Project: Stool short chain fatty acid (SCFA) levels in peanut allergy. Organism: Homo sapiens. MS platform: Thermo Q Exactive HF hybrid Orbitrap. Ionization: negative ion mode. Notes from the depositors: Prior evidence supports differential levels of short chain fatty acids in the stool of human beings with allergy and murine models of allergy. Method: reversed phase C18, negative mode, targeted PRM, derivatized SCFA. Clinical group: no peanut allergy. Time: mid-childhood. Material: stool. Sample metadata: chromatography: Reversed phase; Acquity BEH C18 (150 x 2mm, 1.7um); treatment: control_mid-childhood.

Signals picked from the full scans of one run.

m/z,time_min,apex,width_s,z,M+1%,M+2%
328.9514,5.76,3.0e4,7,-,-,-
331.0926,5.76,2.2e4,3,-,-,-
396.0512,5.76,1.8e4,3,-,-,-
429.0120,5.77,3.1e4,3,-,-,-
176.9516,5.77,2.8e4,138,-,-,-
174.9965,5.77,2.8e4,14,-,-,-
199.8989,5.77,2.3e4,7,-,-,-
462.8795,5.77,1.4e4,3,-,-,-
181.0159,5.77,1.4e4,10,-,-,-
460.0533,5.77,1.3e4,3,-,-,-
203.3274,5.78,2.2e4,4,-,-,-
182.8962,5.78,2.0e4,58,-,-,-
200.1658,5.78,1.9e4,1,-,-,-
369.9062,5.78,1.6e4,69,-,-,-
198.0306,5.78,1.4e4,2,-,-,-
197.1094,5.78,1.2e4,2,-,-,-
388.0537,5.78,1.9e4,3,-,-,-
424.8190,5.78,1.8e4,10,-,-,-
383.0064,5.78,1.4e4,1,-,-,-
489.8305,5.78,1.0e4,4,-,-,-
240.9289,5.79,3.2e4,230,-,-,-
190.8880,5.79,1.3e4,4,-,-,-
294.8856,5.79,1.2e4,6,-,-,-
333.0516,5.79,1.1e4,2,-,-,-
173.1178,5.79,8.3e3,8,-,-,-
298.9440,5.79,2.4e4,134,-,-,-
185.0062,5.79,1.2e4,4,-,-,-
189.0531,5.79,1.0e4,4,-,-,-
209.9351,5.80,2.3e4,50,-,-,-
235.9903,5.80,1.7e4,14,-,-,-
224.9214,5.80,1.7e4,67,-,-,-
256.9210,5.80,1.4e4,47,-,-,-
288.9369,5.80,1.2e4,3,-,-,-
194.9883,5.80,9.0e3,17,-,-,-
316.8750,5.80,1.3e4,7,-,-,-
324.8593,5.80,1.3e4,4,-,-,-
301.9348,5.80,1.1e4,34,-,-,-
320.9195,5.80,1.1e4,3,-,-,-
259.9195,5.80,8.3e3,7,-,-,-
296.0892,5.80,1.6e4,3,-,-,-
275.9066,5.80,1.3e4,66,-,-,-
191.1074,5.80,1.2e4,1,-,-,-
232.9982,5.80,9.1e3,64,-,-,-
416.8476,5.80,9.0e3,17,-,-,-
243.0102,5.80,7.1e3,6,-,-,-
220.0615,5.81,2.3e4,3,-,-,-
200.9329,5.81,1.9e4,51,-,-,-
411.8943,5.81,1.3e4,69,-,-,-
274.9607,5.81,1.3e4,2,-,-,-
323.9009,5.81,1.1e4,16,-,-,-
241.8922,5.81,1.1e4,28,-,-,-
316.9067,5.81,1.0e4,9,-,-,-
351.9014,5.81,1.0e4,33,-,-,-
180.1783,5.81,5.4e3,1,-,-,-
322.8873,5.81,1.7e4,63,-,-,-
370.8873,5.81,1.3e4,66,-,-,-
196.9216,5.81,8.0e3,35,-,-,-
255.9222,5.81,7.8e3,56,-,-,-
293.9539,5.81,7.8e3,2,-,-,-
360.9750,5.81,7.5e3,4,-,-,-
333.9674,5.81,7.5e3,2,-,-,-
226.9005,5.81,7.4e3,9,-,-,-
169.9565,5.81,7.0e3,1,-,-,-
398.8873,5.81,6.9e3,3,-,-,-
237.8977,5.81,6.9e3,5,-,-,-
194.1066,5.82,1.8e4,2,-,-,-
197.1265,5.82,1.7e4,2,-,-,-
181.9372,5.82,1.2e4,26,-,-,-
392.8705,5.82,1.0e4,2,-,-,-
492.8066,5.82,8.7e3,13,-,-,-
366.9314,5.82,8.2e3,22,-,-,-
199.0585,5.82,7.9e3,51,-,-,-
291.8655,5.82,7.7e3,8,-,-,-
375.8441,5.82,2.3e4,53,-,-,-
292.9460,5.82,2.2e4,9,-,-,-
294.9856,5.82,1.4e4,66,-,-,-
229.8744,5.82,1.1e4,17,-,-,-
155.8734,5.82,8.9e3,9,-,-,-
202.9607,5.82,8.4e3,32,-,-,-
352.9200,5.82,7.9e3,63,-,-,-
180.9121,5.82,7.5e3,19,-,-,-
356.9414,5.82,7.3e3,14,-,-,-
295.9057,5.82,7.2e3,3,-,-,-
166.9427,5.82,5.1e3,5,-,-,-
293.8853,5.83,2.1e4,70,-,-,-
157.0863,5.83,1.2e4,45,-,-,-
309.8569,5.83,9.6e3,2,-,-,-
165.0551,5.83,7.7e3,3,-,-,-
411.8556,5.83,6.8e3,42,-,-,-
271.9023,5.83,6.7e3,62,-,-,-
162.9818,5.83,5.8e3,4,-,-,-
305.0645,5.83,3.2e4,5,-,-,-
292.9872,5.83,1.4e4,68,-,-,-
315.8644,5.83,8.4e3,16,-,-,-
290.8739,5.83,6.0e3,2,-,-,-
447.1771,5.84,2.2e4,3,-,-,-
150.9821,5.84,1.7e4,68,-,-,-
464.1672,5.84,1.4e4,3,-,-,-
437.1484,5.84,8.6e3,2,-,-,-
333.0082,5.84,7.5e3,4,-,-,-
214.9485,5.84,6.4e3,3,-,-,-
156.9151,5.84,5.9e3,2,-,-,-
438.8745,5.84,5.7e3,2,-,-,-
430.8624,5.84,8.8e3,21,-,-,-
196.9457,5.84,8.6e3,6,-,-,-
156.8945,5.84,6.7e3,12,-,-,-
481.8776,5.84,6.3e3,5,-,-,-
222.9062,5.84,5.6e3,21,-,-,-
197.0279,5.85,1.3e4,1,-,-,-
194.0102,5.85,1.2e4,1,-,-,-
296.8907,5.85,7.6e3,3,-,-,-
220.9128,5.85,6.6e3,4,-,-,-
482.8126,5.85,5.4e3,2,-,-,-
174.9157,5.85,1.4e4,2,-,-,-
235.8639,5.85,9.1e3,2,-,-,-
208.0362,5.85,7.5e3,4,-,-,-
282.8801,5.85,7.1e3,50,-,-,-
199.8991,5.86,1.3e4,3,-,-,-
192.9324,5.86,8.8e3,31,-,-,-
310.8582,5.86,7.0e3,12,-,-,-
168.9050,5.86,5.7e3,2,-,-,-
207.9836,5.86,7.3e3,6,-,-,-
326.8550,5.86,6.8e3,6,-,-,-
166.0138,5.86,6.4e3,4,-,-,-
376.9044,5.86,6.3e3,3,-,-,-
287.9133,5.86,5.7e3,11,-,-,-
324.9431,5.87,7.4e3,40,-,-,-
463.8968,5.87,6.1e3,8,-,-,-
271.9250,5.87,9.6e3,6,-,-,-
172.9575,5.87,5.6e3,2,-,-,-
399.9205,5.88,1.5e4,67,-,-,-
355.8939,5.88,7.0e3,13,-,-,-
197.0453,5.88,5.9e3,1,-,-,-
309.8801,5.88,5.6e3,16,-,-,-
187.8884,5.88,5.6e3,2,-,-,-
207.8366,5.88,2.1e4,64,-,-,-
159.0656,5.88,1.1e4,65,-,-,-
288.0762,5.88,9.7e3,3,-,-,-
249.9423,5.88,5.7e3,6,-,-,-
178.9936,5.88,5.7e3,21,-,-,-
197.8895,5.88,5.4e3,10,-,-,-
199.9360,5.89,1.6e4,67,-,-,-
199.8993,5.89,1.6e4,1,-,-,-
315.0953,5.89,1.5e4,3,-,-,-
249.9194,5.89,9.3e3,27,-,-,-
276.9225,5.89,6.4e3,39,-,-,-
227.9669,5.89,6.1e3,2,-,-,-
192.9708,5.89,5.5e3,3,-,-,-
391.8888,5.89,5.4e3,4,-,-,-
359.8533,5.89,5.1e3,4,-,-,-
356.8313,5.89,1.4e4,60,-,-,-
365.8899,5.89,9.4e3,1,-,-,-
295.8822,5.89,8.0e3,20,-,-,-
418.8469,5.89,6.0e3,5,-,-,-
228.9942,5.89,5.2e3,17,-,-,-
298.8749,5.90,6.5e3,15,-,-,-
272.9447,5.90,5.9e3,42,-,-,-
199.8991,5.91,1.3e4,2,-,-,-
219.9312,5.91,1.1e4,27,-,-,-
204.9367,5.91,6.4e3,27,-,-,-
288.9014,5.91,6.3e3,10,-,-,-
345.8649,5.91,5.6e3,6,-,-,-
423.8439,5.91,5.5e3,6,-,-,-
239.0538,5.91,5.2e3,11,-,-,-
207.9186,5.91,1.9e4,43,-,-,-
265.8903,5.91,1.9e4,66,-,-,-
174.9977,5.91,1.8e4,3,-,-,-
235.9921,5.91,1.2e4,3,-,-,-
181.0170,5.91,9.2e3,3,-,-,-
187.8732,5.91,7.4e3,61,-,-,-
294.9154,5.91,6.6e3,4,-,-,-
179.0345,5.91,6.0e3,9,-,-,-
263.8898,5.91,5.9e3,14,-,-,-
447.9104,5.91,5.8e3,3,-,-,-
173.9257,5.91,5.5e3,3,-,-,-
222.8859,5.91,5.3e3,10,-,-,-
355.1267,5.92,7.6e3,4,-,-,-
168.9052,5.92,6.8e3,6,-,-,-
475.8607,5.92,6.5e3,10,-,-,-
392.7813,5.92,6.2e3,5,-,-,-
402.8995,5.92,6.0e3,20,-,-,-
292.8708,5.92,5.8e3,3,-,-,-
288.9151,5.92,5.2e3,4,-,-,-
256.9374,5.92,6.0e3,30,-,-,-
398.8874,5.92,5.7e3,11,-,-,-
187.8885,5.92,5.5e3,2,-,-,-
162.9819,5.93,6.0e3,6,-,-,-
169.0864,5.93,5.9e3,27,-,-,-
332.9327,5.93,5.6e3,8,-,-,-
169.0500,5.94,8.5e3,27,-,-,-
151.0118,5.94,7.4e3,51,-,-,-
354.8965,5.94,6.4e3,8,-,-,-
354.0699,5.95,1.4e4,3,-,-,-
180.8120,5.95,9.9e3,30,-,-,-
291.0741,5.95,2.2e4,3,-,-,-
180.8129,5.95,9.1e3,21,-,-,-
341.0898,5.95,7.0e3,2,-,-,-
194.9664,5.95,5.6e3,8,-,-,-
155.0706,5.95,5.4e3,20,-,-,-
174.9335,5.95,5.2e3,7,-,-,-
250.0473,5.96,3.1e4,3,-,-,-
200.9975,5.96,2.2e4,5,-,-,-
205.8395,5.96,2.0e4,63,-,-,-
337.0797,5.96,1.5e4,3,-,-,-
189.1321,5.96,1.1e4,4,-,-,-
284.9324,5.96,5.4e3,6,-,-,-
281.8553,5.96,5.3e3,3,-,-,-
174.9961,5.96,2.4e4,4,-,-,-
235.9898,5.96,1.5e4,4,-,-,-
222.9837,5.96,1.0e4,31,-,-,-
155.0455,5.96,9.1e3,16,-,-,-
174.9160,5.96,8.8e3,1,-,-,-
196.8846,5.96,7.3e3,61,-,-,-
243.0111,5.96,6.4e3,8,-,-,-
235.8642,5.96,5.1e3,1,-,-,-
191.9315,5.97,1.9e4,66,-,-,-
199.8991,5.97,1.5e4,5,-,-,-
226.9276,5.97,9.9e3,41,-,-,-
207.9840,5.97,8.2e3,6,-,-,-
296.0530,5.97,7.9e3,3,-,-,-
482.8128,5.97,5.2e3,10,-,-,-
363.8701,5.97,9.4e3,12,-,-,-
240.9248,5.97,5.7e3,5,-,-,-
168.9056,5.98,9.9e3,3,-,-,-
232.9869,5.98,6.5e3,18,-,-,-
171.9405,5.98,6.0e3,4,-,-,-
237.9562,5.98,5.6e3,10,-,-,-
230.9000,5.98,5.5e3,3,-,-,-
308.9074,5.98,5.8e3,16,-,-,-
179.9808,5.98,5.3e3,2,-,-,-
297.8277,5.98,5.2e3,2,-,-,-
293.1261,5.99,1.2e4,2,-,-,-
334.8812,5.99,7.3e3,45,-,-,-
249.9051,5.99,6.5e3,17,-,-,-
324.9087,5.99,6.2e3,53,-,-,-
265.9282,5.99,6.1e3,3,-,-,-
188.8872,5.99,5.8e3,6,-,-,-
308.9125,5.99,5.3e3,3,-,-,-
414.8908,5.99,6.9e3,15,-,-,-
438.8747,5.99,5.4e3,8,-,-,-
166.9427,6.00,5.8e3,6,-,-,-
156.9151,6.00,5.5e3,9,-,-,-
223.9021,6.00,9.8e3,42,-,-,-
360.1321,6.00,9.3e3,3,-,-,-
181.0164,6.01,8.3e3,2,-,-,-
199.0973,6.01,6.5e3,2,-,-,-
207.9852,6.01,5.5e3,2,-,-,-
215.0098,6.02,3.2e4,2,-,-,-
339.9111,6.02,8.6e3,18,-,-,-
406.1378,6.02,7.3e3,3,-,-,-
230.7664,6.02,6.4e3,18,-,-,-
392.8703,6.02,6.3e3,13,-,-,-
171.9405,6.02,5.3e3,2,-,-,-
277.0947,6.03,6.7e3,5,-,-,-
357.0849,6.03,6.2e3,3,-,-,-
158.0145,6.03,5.5e3,12,-,-,-
365.8898,6.03,9.3e3,2,-,-,-
239.0150,6.03,7.6e3,60,-,-,-
173.9257,6.03,5.4e3,5,-,-,-
458.8626,6.03,5.2e3,4,-,-,-
443.8318,6.04,9.1e3,28,-,-,-
159.8861,6.04,8.3e3,21,-,-,-
192.9707,6.04,6.8e3,56,-,-,-
410.8131,6.04,6.2e3,2,-,-,-
396.8826,6.04,6.1e3,13,-,-,-
400.9101,6.04,5.1e3,8,-,-,-
398.0824,6.04,3.2e4,3,1,22,-
347.0851,6.05,3.2e4,3,-,-,-
236.0678,6.05,2.0e4,3,-,-,-
363.8898,6.05,6.2e3,4,-,-,-
220.9128,6.05,5.7e3,11,-,-,-
227.9668,6.05,5.3e3,10,-,-,-
282.9501,6.05,1.3e4,66,-,-,-
237.9077,6.05,5.6e3,26,-,-,-
193.9319,6.05,5.2e3,2,-,-,-
183.9127,6.05,5.6e3,4,-,-,-
219.8625,6.05,5.2e3,3,-,-,-
174.9969,6.06,2.4e4,6,-,-,-
162.8384,6.06,1.4e4,61,-,-,-
265.1311,6.06,1.1e4,2,-,-,-
336.1684,6.06,1.0e4,2,-,-,-
207.9844,6.06,7.8e3,4,-,-,-
259.9197,6.06,7.3e3,12,-,-,-
344.9797,6.06,6.9e3,20,-,-,-
226.9007,6.06,6.7e3,6,-,-,-
186.9336,6.06,6.4e3,8,-,-,-
199.0973,6.06,5.7e3,3,-,-,-
235.9493,6.06,2.2e4,3,-,-,-
235.9909,6.06,1.6e4,6,-,-,-
181.0160,6.06,1.2e4,5,-,-,-
218.9703,6.06,1.0e4,7,-,-,-
153.9961,6.06,9.2e3,3,-,-,-
287.9131,6.06,6.4e3,48,-,-,-
185.0427,6.07,5.4e3,3,-,-,-
290.8739,6.07,5.4e3,5,-,-,-
324.8827,6.07,8.5e3,41,-,-,-
234.9572,6.08,1.3e4,4,-,-,-
250.8844,6.08,6.3e3,25,-,-,-
278.9715,6.08,5.9e3,27,-,-,-
171.0195,6.08,9.6e3,4,-,-,-
240.9943,6.08,7.1e3,3,-,-,-
362.9416,6.08,5.5e3,6,-,-,-
267.8484,6.09,7.8e3,23,-,-,-
326.8550,6.09,6.6e3,11,-,-,-
226.9113,6.09,5.3e3,16,-,-,-
377.8445,6.09,5.2e3,3,-,-,-
166.9073,6.09,2.2e4,66,-,-,-
170.8703,6.09,1.5e4,62,-,-,-
172.8674,6.09,9.0e3,64,-,-,-
334.0663,6.09,8.6e3,3,-,-,-
325.9069,6.09,6.0e3,49,-,-,-
493.2693,6.09,5.3e3,2,-,-,-
217.8655,6.09,2.8e4,63,-,-,-
417.9258,6.09,8.7e3,52,-,-,-
225.9157,6.09,7.1e3,63,-,-,-
177.9517,6.09,6.4e3,20,-,-,-
345.8648,6.09,6.1e3,15,-,-,-
307.1053,6.09,5.4e3,2,-,-,-
322.1526,6.10,2.1e4,3,-,-,-
230.9000,6.10,6.3e3,5,-,-,-
156.9151,6.10,5.8e3,7,-,-,-
196.9436,6.10,5.6e3,17,-,-,-
277.0946,6.10,5.4e3,3,-,-,-
365.8899,6.10,1.1e4,6,-,-,-
168.9055,6.10,7.6e3,5,-,-,-
294.9154,6.10,5.7e3,3,-,-,-
362.1842,6.11,2.2e4,3,-,-,-
261.1348,6.11,8.5e3,22,-,-,-
199.8992,6.11,1.3e4,8,-,-,-
254.9418,6.11,6.8e3,31,-,-,-
291.0741,6.11,6.2e3,3,-,-,-
323.1003,6.11,6.2e3,4,-,-,-
222.8859,6.11,5.9e3,14,-,-,-
389.1241,6.12,1.4e4,2,-,-,-
421.1351,6.12,9.2e3,3,-,-,-
400.9100,6.12,6.4e3,3,-,-,-
416.1432,6.13,1.3e4,3,-,-,-
282.9541,6.13,1.0e4,20,-,-,-
339.9108,6.13,8.5e3,22,-,-,-
197.9228,6.13,8.5e3,61,-,-,-
250.8878,6.13,6.7e3,41,-,-,-
354.8973,6.13,6.5e3,10,-,-,-
174.9141,6.13,2.4e4,5,-,-,-
235.8615,6.13,1.5e4,6,-,-,-
209.8336,6.13,7.9e3,34,-,-,-
207.8777,6.13,7.4e3,6,-,-,-
234.7616,6.13,7.4e3,20,-,-,-
193.9318,6.13,6.0e3,4,-,-,-
263.1504,6.14,9.2e3,34,-,-,-
232.7640,6.14,9.2e3,19,-,-,-
366.0408,6.14,7.1e3,4,-,-,-
166.9427,6.14,5.7e3,12,-,-,-
296.0893,6.15,1.1e4,3,-,-,-
362.9417,6.15,5.6e3,3,-,-,-
199.8991,6.16,1.1e4,3,-,-,-
228.9603,6.16,1.1e4,44,-,-,-
220.9128,6.16,6.4e3,43,-,-,-
300.9324,6.16,5.8e3,6,-,-,-
219.8625,6.17,5.1e3,4,-,-,-
181.0159,6.17,1.2e4,12,-,-,-
336.0790,6.17,8.9e3,3,-,-,-
355.8938,6.17,5.7e3,23,-,-,-
334.0818,6.17,2.6e4,3,-,-,-
261.8928,6.17,9.6e3,48,-,-,-
443.0278,6.17,5.6e3,2,-,-,-
214.9485,6.17,5.5e3,15,-,-,-
412.0982,6.18,3.0e4,3,1,20,-
361.1009,6.18,2.3e4,3,-,-,-
277.9146,6.18,1.6e4,65,-,-,-
348.8598,6.18,8.2e3,21,-,-,-
239.0538,6.18,5.2e3,4,-,-,-
480.0859,6.18,5.2e3,2,-,-,-
241.1024,6.19,1.2e4,3,-,-,-
406.0923,6.19,1.5e4,2,-,-,-
438.8747,6.19,6.6e3,50,-,-,-
295.0510,6.20,1.7e4,3,-,-,-
254.0785,6.20,1.3e4,3,-,-,-
389.1021,6.20,1.2e4,2,-,-,-
423.0085,6.20,1.2e4,3,-,-,-
300.0842,6.20,1.4e4,3,-,-,-
199.8991,6.20,1.2e4,3,-,-,-
168.9197,6.20,6.3e3,1,-,-,-
260.9203,6.20,5.9e3,2,-,-,-
481.8775,6.20,5.7e3,26,-,-,-
222.9195,6.20,5.3e3,3,-,-,-
398.8874,6.20,5.3e3,5,-,-,-
238.0834,6.21,1.3e4,3,-,-,-
352.1633,6.21,6.9e3,2,-,-,-
330.8997,6.21,1.3e4,66,-,-,-
342.8254,6.21,7.0e3,41,-,-,-
360.9750,6.21,6.4e3,20,-,-,-
194.9664,6.21,5.3e3,3,-,-,-
376.9045,6.21,6.1e3,22,-,-,-
396.8825,6.21,5.6e3,2,-,-,-
475.8605,6.21,5.1e3,6,-,-,-
384.8757,6.22,6.3e3,16,-,-,-
423.8438,6.22,5.3e3,8,-,-,-
199.8992,6.22,1.1e4,4,-,-,-
371.0615,6.22,8.4e3,3,-,-,-
383.9309,6.22,5.9e3,1,-,-,-
